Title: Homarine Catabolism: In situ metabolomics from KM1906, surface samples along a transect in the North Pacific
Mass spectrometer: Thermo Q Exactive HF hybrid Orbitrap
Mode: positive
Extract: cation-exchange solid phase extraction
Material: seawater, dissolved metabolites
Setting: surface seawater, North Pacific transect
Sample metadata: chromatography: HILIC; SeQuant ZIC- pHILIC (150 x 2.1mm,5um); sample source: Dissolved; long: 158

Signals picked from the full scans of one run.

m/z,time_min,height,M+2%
108.045,17.62,1.5e4,-
268.894,17.63,5.1e4,-
164.930,17.63,5.0e4,-
308.886,17.63,1.7e4,-
171.960,17.63,1.7e4,-
172.116,17.65,1.6e4,-
73.077,17.65,1.6e4,-
112.087,17.65,1.6e4,-
207.018,17.65,1.6e4,-
412.890,17.65,1.5e4,-
218.937,17.66,5.7e4,-
144.081,17.66,1.5e4,-
123.117,17.68,2.4e4,-
297.961,17.68,2.3e4,-
115.051,17.68,2.1e4,-
212.212,17.68,1.9e4,-
311.945,17.69,1.6e4,-
384.830,17.76,3.6e4,-
480.818,17.76,2.5e4,-
425.857,17.76,2.1e4,-
255.116,17.76,1.7e4,-
662.769,17.76,1.6e4,-
109.065,17.76,1.6e4,-
125.082,17.76,1.6e4,-
280.984,17.76,1.6e4,-
520.356,17.77,2.8e4,-
214.905,17.77,1.9e4,-
100.025,17.77,1.6e4,-
584.792,17.79,1.9e4,-
227.286,17.79,1.8e4,-
138.066,17.79,1.8e4,-
360.181,17.79,1.5e4,-
381.855,17.80,2.3e4,-
492.325,17.80,2.2e4,-
562.810,17.80,2.1e4,-
337.891,17.80,1.9e4,-
500.805,17.82,2.1e4,-
324.217,17.82,1.5e4,-
213.279,17.83,1.9e4,-
439.884,17.83,1.7e4,-
